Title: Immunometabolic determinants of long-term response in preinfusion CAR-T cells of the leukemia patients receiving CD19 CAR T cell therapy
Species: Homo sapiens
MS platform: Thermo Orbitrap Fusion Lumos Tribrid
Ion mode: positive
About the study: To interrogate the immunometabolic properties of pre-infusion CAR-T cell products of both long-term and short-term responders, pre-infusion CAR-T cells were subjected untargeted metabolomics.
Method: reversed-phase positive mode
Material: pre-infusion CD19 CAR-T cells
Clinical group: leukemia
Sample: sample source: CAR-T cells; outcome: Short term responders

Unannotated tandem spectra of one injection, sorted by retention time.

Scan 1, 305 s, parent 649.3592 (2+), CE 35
  649.3622(100)
  178.2812(38)
  178.2910(12)
  1065.6107(11)
  582.8382(9)
  1066.6133(7)
  1198.6407(7)
  978.5779(7)
  1101.5756(7)
  782.4586(7)
  573.8327(7)
  608.4250(7)
  863.5530(6)
  583.3431(6)

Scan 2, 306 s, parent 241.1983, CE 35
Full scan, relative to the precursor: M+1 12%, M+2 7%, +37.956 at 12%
  93.0366(100)
  75.0260(75)
  241.1989(39)
  213.1672(7)
  115.0576(6)
  199.9969(6)

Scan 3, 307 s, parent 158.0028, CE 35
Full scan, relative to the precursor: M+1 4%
  97.0075(100)
  106.9919(84)
  125.0025(67)
  78.9969(60)
  60.9863(8)
  112.0755(6)

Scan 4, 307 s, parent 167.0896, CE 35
  121.0842(100)
  84.9596(99)
  104.0576(20)
  102.9703(14)
  56.9647(11)

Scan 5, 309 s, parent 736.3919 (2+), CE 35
  736.3935(100)
  599.8271(94)
  1198.6466(87)
  600.3278(58)
  1199.6478(49)
  661.3704(35)
  879.5068(35)
  256.1297(33)
  660.8694(29)
  948.5268(24)
  1037.6123(20)
  474.7689(20)
  966.5386(20)
  670.3760(19)

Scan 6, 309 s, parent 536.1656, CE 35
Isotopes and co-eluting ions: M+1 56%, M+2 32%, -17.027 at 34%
  299.0622(100)
  281.0511(36)
  503.1084(31)
  149.0448(26)
  344.9766(23)
  415.0374(19)
  167.0553(16)
  359.0290(13)
  73.0466(11)
  283.0301(10)
  519.1401(10)
  223.0641(7)
  239.0957(6)
  221.0851(5)

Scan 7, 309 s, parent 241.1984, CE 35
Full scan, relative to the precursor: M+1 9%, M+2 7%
  93.0366(100)
  75.0260(77)
  241.1988(48)
  115.0576(7)
  95.0853(5)
  79.9643(4)
  199.9964(4)
  206.7888(4)

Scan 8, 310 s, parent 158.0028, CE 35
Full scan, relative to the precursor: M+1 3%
  97.0075(100)
  106.9919(98)
  125.0025(76)
  78.9969(64)
  60.9864(10)
  112.0758(7)

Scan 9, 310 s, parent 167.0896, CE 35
  84.9597(100)
  121.0842(90)
  104.0576(17)
  102.9703(14)
  56.9647(12)

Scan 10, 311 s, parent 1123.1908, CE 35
  1123.1954(100)
  178.2859(15)
  1121.3043(7)
  1120.9722(4)
  1121.5260(4)
  1012.9891(4)
  1118.3019(3)
  1110.5220(3)
  1013.4906(3)
  1121.1925(3)
  1118.9679(3)
  1113.4031(3)
  1121.4165(3)
  1116.0828(3)

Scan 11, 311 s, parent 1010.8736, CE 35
  1010.8768(100)
  997.7756(5)
  1009.0754(5)
  414.2719(4)
  1008.8723(3)
  1009.1753(3)
  1003.4656(3)
  1007.6754(3)
  1002.1764(3)
  1009.2720(3)
  1006.4774(3)
  283.1769(2)

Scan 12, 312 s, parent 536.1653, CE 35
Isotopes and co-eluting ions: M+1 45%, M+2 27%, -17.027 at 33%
  299.0622(100)
  281.0514(33)
  503.1083(30)
  149.0449(29)
  167.0553(21)
  415.0376(20)
  344.9768(17)
  73.0466(11)
  91.0572(10)
  519.1395(8)
  359.0291(8)
  283.0308(7)
  225.0434(7)
  239.0954(7)

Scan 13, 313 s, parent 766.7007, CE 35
  766.7038(100)
  756.7784(7)
  763.5466(6)
  763.9344(6)
  756.8548(6)
  756.9308(5)
  755.6977(5)
  765.1589(5)
  762.7021(5)

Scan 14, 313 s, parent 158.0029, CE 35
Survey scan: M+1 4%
  97.0074(100)
  106.9918(84)
  125.0024(72)
  78.9969(61)
  60.9863(11)
  112.0756(5)
  158.0025(4)

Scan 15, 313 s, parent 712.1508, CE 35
  712.1523(100)
  708.7955(10)
  702.7950(10)
  710.5101(8)
  708.9371(7)
  702.6477(6)
  702.8654(6)
  702.9375(6)

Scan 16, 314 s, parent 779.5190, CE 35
  779.5242(100)
  726.7329(9)
  726.6212(7)
  726.5105(6)
  777.8884(5)
  726.8438(4)
  260.1070(4)
  726.9520(4)
  725.9312(4)
  777.7986(4)
  777.9775(4)
  774.2485(3)

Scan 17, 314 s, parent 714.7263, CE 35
  714.7275(100)
  654.1589(10)
  654.0582(10)
  653.9575(9)
  713.1470(8)
  654.2587(7)
  260.1066(6)
  654.3593(5)
  713.0623(5)

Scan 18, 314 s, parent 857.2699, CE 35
  857.2759(100)
  817.3235(10)
  817.4481(8)
  817.5737(6)
  855.5714(5)
  817.1977(5)
  260.1072(4)
  855.6736(4)
  817.6993(4)
  855.4771(3)
  817.0723(3)
  682.6359(3)
  790.4792(3)
  725.9310(3)

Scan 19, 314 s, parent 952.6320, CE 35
  952.6365(100)
  950.6362(6)
  950.7464(6)
  950.8579(5)
  260.1071(4)
  950.5236(4)
  951.0822(4)
  178.2817(4)
  950.4106(3)
  934.0833(3)
  947.8588(3)
  944.5196(3)
  933.9386(3)
  913.7000(3)

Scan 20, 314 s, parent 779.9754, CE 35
  779.9755(100)
  726.6216(33)
  726.7335(28)
  178.2833(25)
  727.0678(22)
  778.1592(21)
  726.5102(19)
  726.9515(18)
  725.9322(15)
  777.9763(15)
  678.7203(14)
  726.8443(14)
  777.8007(12)
  777.8841(12)

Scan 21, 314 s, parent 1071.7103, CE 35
  1071.7147(100)
  1069.5908(5)
  1069.4626(4)
  178.2827(4)
  1069.3364(3)
  909.8461(3)
  1064.2065(3)
  1064.5927(3)
  1069.8405(3)
  260.1072(3)
  910.1788(2)
  1069.2184(2)
  1064.3396(2)
  1065.9685(2)

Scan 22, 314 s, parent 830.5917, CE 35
  830.5944(100)
  829.0091(11)
  818.3384(7)
  825.6768(5)
  825.8414(5)
  827.8462(5)
  826.8425(4)
  828.9303(4)
  826.6769(4)
  820.0935(4)
  240.0987(4)
  826.5125(4)
  820.0027(4)
  825.5922(4)

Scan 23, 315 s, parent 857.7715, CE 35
  857.7720(100)
  855.8728(19)
  817.3226(15)
  817.4470(12)
  817.1959(11)
  855.6729(11)
  855.7706(10)
  817.6974(10)
  817.8238(10)
  260.1066(9)
  852.9678(8)
  178.2890(8)
  817.0674(7)
  682.6343(6)

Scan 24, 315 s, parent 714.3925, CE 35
  714.3992(100)
  654.0602(50)
  653.9596(35)
  654.1607(34)
  654.3608(32)
  654.2606(31)
  260.1071(27)
  178.2817(21)
  682.6354(20)
  678.3853(17)
  710.0652(16)

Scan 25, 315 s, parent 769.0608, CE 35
  769.0641(100)
  713.9482(13)
  714.1716(12)
  714.0612(10)
  767.5186(6)
  713.7243(6)
  668.9083(6)
  260.1069(6)
  714.2827(5)
  732.9560(4)
  713.8379(4)
  653.8742(4)
  654.3747(4)
  766.1539(4)

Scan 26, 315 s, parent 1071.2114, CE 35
  1071.2123(100)
  178.2821(11)
  1069.2130(8)
  1069.3386(7)
  1069.5876(6)
  1065.9624(6)
  260.1066(5)
  1069.4666(4)
  909.5102(3)
  1064.3322(3)
  1049.6003(3)
  1065.8351(3)
  1066.0859(3)
  909.8460(3)

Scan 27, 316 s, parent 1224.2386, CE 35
  1224.2426(100)
  260.1068(8)
  1218.3850(6)
  373.1915(5)
  1017.5754(5)
  1218.2449(5)
  1222.0966(4)
  1064.5972(4)
  1221.8136(4)
  903.5172(3)
  1089.2583(3)
  1141.6243(3)
  1089.4232(3)
  953.0541(3)

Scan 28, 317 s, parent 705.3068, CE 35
  705.3081(100)
  642.7543(30)
  642.6575(22)
  703.6395(21)
  642.5574(17)
  702.7224(12)
  178.2864(11)
  642.4496(11)
  678.3867(11)
  642.8534(11)
  689.6150(11)

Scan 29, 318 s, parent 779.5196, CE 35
  779.5219(100)
  726.6205(11)
  178.2879(8)
  777.9736(8)
  726.8438(7)
  726.7338(7)
  726.5095(7)
  725.9301(6)
  260.1071(5)
  774.1567(5)
  777.7918(4)
  777.8870(4)
  682.3849(4)
  726.9440(4)

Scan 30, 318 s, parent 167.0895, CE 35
  84.9597(100)
  121.0843(96)
  104.0577(19)
  102.9703(14)
  56.9648(11)

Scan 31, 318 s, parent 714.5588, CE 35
  714.5630(100)
  654.1602(28)
  178.2890(18)
  654.2623(16)
  653.8581(12)
  260.1067(12)
  546.5099(11)
  711.2259(11)
  654.0590(11)
  178.2787(10)
  711.0610(9)
  653.9581(9)
  710.0623(9)
  711.7304(9)

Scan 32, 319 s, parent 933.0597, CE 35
  593.3210(100)
  178.2849(85)
  593.8228(58)
  930.4667(36)
  930.6510(33)
  929.2954(32)
  929.4869(27)
  926.6869(27)
  927.4194(25)
  691.3845(24)
  594.3227(23)
  927.9749(22)
  923.1226(22)

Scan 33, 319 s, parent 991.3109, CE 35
  593.3207(100)
  593.8216(67)
  984.9402(35)
  594.3226(34)
  987.5654(34)
  986.5717(29)
  988.9451(29)
  987.6900(28)
  691.3818(25)
  983.0551(23)
  988.6824(20)
  985.9956(19)
  987.3912(18)
  989.4458(18)

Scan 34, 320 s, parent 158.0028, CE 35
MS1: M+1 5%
  97.0075(100)
  106.9918(80)
  125.0025(62)
  78.9969(51)
  60.9864(7)
  112.0755(5)
  158.0028(4)

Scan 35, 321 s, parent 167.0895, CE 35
  84.9595(100)
  121.0840(77)
  104.0574(17)
  102.9701(16)
  56.9647(13)

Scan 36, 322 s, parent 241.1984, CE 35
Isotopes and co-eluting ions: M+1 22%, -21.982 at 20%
  93.0365(100)
  75.0260(70)
  241.1986(44)
  213.1671(8)
  115.0572(8)
  138.0225(4)

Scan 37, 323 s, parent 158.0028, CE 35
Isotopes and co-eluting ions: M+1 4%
  97.0074(100)
  106.9918(90)
  125.0025(67)
  78.9969(53)
  60.9863(10)
  112.0755(6)

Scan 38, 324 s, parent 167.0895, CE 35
  84.9596(100)
  121.0841(83)
  102.9703(16)
  104.0575(15)
  56.9647(12)

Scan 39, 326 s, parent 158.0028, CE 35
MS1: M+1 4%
  97.0074(100)
  125.0024(76)
  106.9918(52)
  78.9968(31)
  60.9863(6)
  120.0235(4)
  112.0756(4)

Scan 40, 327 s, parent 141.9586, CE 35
  96.0443(100)
  68.0494(76)
  96.0808(67)
  59.9301(61)
  113.9638(60)
  124.0393(58)
  98.0598(49)
  118.9672(44)
  56.9421(43)
  55.0178(40)
  100.1118(40)
  55.0541(39)
  72.0443(38)
  58.0649(37)

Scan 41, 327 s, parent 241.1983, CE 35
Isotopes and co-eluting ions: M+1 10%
  93.0365(100)
  75.0260(73)
  241.1987(41)
  115.0575(7)
  213.1672(6)
  199.9962(6)
  95.0854(5)
  59.0311(5)

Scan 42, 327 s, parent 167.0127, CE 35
  84.9596(100)
  121.0840(86)
  104.0574(18)
  102.9701(16)
  56.9647(11)

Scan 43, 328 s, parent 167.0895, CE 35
  84.9596(100)
  121.0841(81)
  102.9702(16)
  104.0575(15)
  56.9647(12)

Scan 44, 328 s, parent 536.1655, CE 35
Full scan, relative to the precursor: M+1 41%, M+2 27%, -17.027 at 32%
  299.0621(100)
  281.0512(34)
  149.0448(29)
  503.1085(27)
  344.9768(22)
  167.0552(18)
  415.0374(17)
  359.0290(12)
  73.0466(9)
  519.1395(9)
  91.0571(8)
  239.0949(7)
  225.0435(7)
  221.0842(5)

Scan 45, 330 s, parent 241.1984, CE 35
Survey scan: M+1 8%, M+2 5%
  93.0365(100)
  75.0260(55)
  241.1987(37)
  199.9966(6)
  116.0524(5)
  95.0854(5)
  115.0574(5)

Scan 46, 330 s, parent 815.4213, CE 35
  815.4233(100)
  643.3627(13)
  643.8643(12)
  717.7131(9)
  790.9399(8)
  695.3842(7)
  717.3785(6)
  600.2999(6)
  644.3654(6)
  709.5917(5)
  709.3915(5)
  695.1849(4)
  672.3784(4)
  813.8773(4)

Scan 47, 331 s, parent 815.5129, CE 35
  815.5147(100)
  643.3632(13)
  643.8656(11)
  717.7147(9)
  717.3799(8)
  791.1905(7)
  790.9415(5)
  644.3658(5)
  315.1673(5)
  600.2999(5)
  813.7847(4)
  791.4433(4)
  718.0486(4)
  695.3848(4)

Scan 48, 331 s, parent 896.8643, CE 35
  896.8644(100)
  178.2865(15)
  643.3632(12)
  643.8642(6)
  895.2670(5)
  895.1632(5)
  892.6622(4)
  895.0656(4)
  886.4821(4)
  865.4110(4)
  709.5917(4)
  315.1675(3)
  894.9761(3)
  600.3027(3)

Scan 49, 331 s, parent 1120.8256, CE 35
  1120.8281(100)
  1118.7017(10)
  643.3627(9)
  643.8651(8)
  1118.8330(6)
  1115.4417(6)
  315.1674(6)
  1076.0664(5)
  865.4097(5)
  1115.1948(4)
  1118.9487(4)
  1117.3199(4)
  1075.5680(3)
  1117.0636(3)

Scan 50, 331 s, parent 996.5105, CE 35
  996.5158(100)
  643.3636(10)
  643.8651(10)
  178.2879(5)
  994.6254(5)
  994.5135(5)
  994.7343(4)
  991.7366(4)
  994.8497(4)
  994.3985(4)
  994.2944(4)
  644.3669(4)
  990.8444(2)
  993.0667(2)

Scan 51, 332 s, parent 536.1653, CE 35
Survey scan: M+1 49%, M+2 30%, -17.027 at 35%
  299.0620(100)
  281.0514(35)
  149.0449(29)
  503.1081(29)
  344.9767(19)
  167.0553(19)
  415.0369(18)
  359.0291(12)
  73.0466(10)
  283.0305(8)
  536.1663(7)
  519.1402(7)
  223.0640(6)
  225.0437(5)

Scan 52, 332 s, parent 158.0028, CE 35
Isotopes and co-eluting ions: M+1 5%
  97.0075(100)
  106.9919(81)
  125.0025(63)
  78.9969(54)
  60.9864(11)
  112.0756(6)
  130.0079(4)

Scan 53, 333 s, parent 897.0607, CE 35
  897.0649(100)
  644.3653(6)
  643.3629(5)
  895.5565(5)
  643.8644(5)
  895.0558(5)
  695.3834(4)
  895.1603(4)
  891.1554(4)
  889.5562(3)
  895.4595(3)
  315.1669(3)
  894.2598(3)
  865.4114(3)

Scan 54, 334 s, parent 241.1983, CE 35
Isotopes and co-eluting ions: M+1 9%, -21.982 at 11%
  93.0365(100)
  75.0260(82)
  241.1986(44)
  199.9962(9)
  115.0572(9)
  141.0732(5)
  125.9016(4)
  95.0856(4)

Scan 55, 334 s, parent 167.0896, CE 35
  121.0842(100)
  84.9597(62)
  104.0576(19)
  102.9703(10)
  56.9648(7)

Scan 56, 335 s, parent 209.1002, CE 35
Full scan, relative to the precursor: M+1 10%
  121.0841(100)
  167.0896(15)
  104.0575(5)
  163.0947(5)

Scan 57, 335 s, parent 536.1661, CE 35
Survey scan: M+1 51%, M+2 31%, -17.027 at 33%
  299.0621(100)
  281.0513(31)
  149.0449(24)
  503.1085(23)
  344.9767(19)
  167.0553(19)
  415.0374(16)
  359.0291(11)
  73.0466(10)
  519.1404(9)
  283.0306(8)
  225.0429(7)
  91.0572(7)
  536.1642(6)

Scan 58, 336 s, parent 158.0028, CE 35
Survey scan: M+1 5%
  97.0075(100)
  106.9919(81)
  125.0025(64)
  78.9969(56)
  60.9864(9)
  112.0756(6)

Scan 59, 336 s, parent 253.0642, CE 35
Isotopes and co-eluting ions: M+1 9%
  253.0645(100)
  98.9841(44)
  75.0261(24)
  93.0365(15)
  193.0836(12)
  119.0854(8)
  64.0079(8)
  127.9645(8)
  86.9222(8)
  58.0445(8)
  131.0495(7)

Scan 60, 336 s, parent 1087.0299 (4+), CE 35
  1222.9468(100)
  1222.6135(61)
  1223.2810(46)
  1222.2797(33)
  661.2841(17)
  1087.0342(16)
  1190.5957(15)
  1223.6157(14)
  1190.2614(11)
  392.1458(10)
  1190.9286(7)
  544.2046(6)
  364.1508(6)
  1184.2605(6)
